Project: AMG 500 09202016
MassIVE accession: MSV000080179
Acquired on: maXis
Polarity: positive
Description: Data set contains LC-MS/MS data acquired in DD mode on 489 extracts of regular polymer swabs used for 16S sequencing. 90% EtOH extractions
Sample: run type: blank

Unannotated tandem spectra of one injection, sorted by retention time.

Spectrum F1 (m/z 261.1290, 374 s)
mass = [261.1267, 259.1108, 230.8668, 127.9674, 251.9119]
relInt = [100, 18, 8, 6, 4]

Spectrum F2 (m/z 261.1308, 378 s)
mass = [199.1674, 259.1094]
relInt = [100, 76]

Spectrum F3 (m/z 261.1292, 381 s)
mass = [261.1334, 260.1304, 260.0845, 259.6781]
relInt = [100, 13, 8, 4]

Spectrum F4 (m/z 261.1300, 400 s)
mass = [261.1306, 149.0902, 87.0441]
relInt = [100, 13, 12]

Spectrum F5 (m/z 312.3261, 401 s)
mass = [312.3216, 293.2880, 85.1002, 100.0771, 122.1063, 270.2790, 86.0586, 266.2491, 93.0370, 86.1040, 208.2052, 115.1297, 310.3107, 88.0741]
relInt = [100, 13, 8, 8, 8, 8, 8, 7, 7, 7, 6, 5, 5, 4]

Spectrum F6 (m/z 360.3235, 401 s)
mass = [360.3268, 358.3680, 358.2624, 358.2853, 80.9475, 102.0873, 316.0235]
relInt = [100, 12, 10, 10, 10, 9, 5]

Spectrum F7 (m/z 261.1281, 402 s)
mass = [261.1295, 164.9192, 122.0690, 133.0943, 179.1369, 259.1174]
relInt = [100, 14, 12, 11, 10, 5]

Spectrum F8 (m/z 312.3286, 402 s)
mass = [95.0820, 162.8336, 97.1035, 88.0768, 275.2851, 135.1146, 209.0932, 128.9603, 79.0529, 184.1107]
relInt = [100, 90, 57, 49, 48, 47, 43, 42, 40, 40]

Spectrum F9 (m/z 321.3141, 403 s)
mass = [321.3114, 81.0689, 135.1144, 303.3012, 99.0824, 130.9411, 219.2069, 201.0573, 79.0524, 237.2195, 85.0620, 97.0998, 125.1312, 184.8876, 125.9397]
relInt = [100, 13, 12, 11, 7, 6, 6, 6, 5, 5, 5, 5, 4, 4, 3]

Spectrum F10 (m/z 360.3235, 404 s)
mass = [95.0846, 150.9867, 234.9347, 150.0646, 358.3390, 291.2029, 285.0054]
relInt = [100, 55, 52, 47, 43, 41, 38]

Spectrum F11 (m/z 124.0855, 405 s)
mass = [124.0873, 124.0381, 123.9621]
relInt = [100, 11, 7]

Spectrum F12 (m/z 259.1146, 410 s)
mass = [259.1138, 183.8105, 257.2454, 235.8733]
relInt = [100, 12, 7, 6]
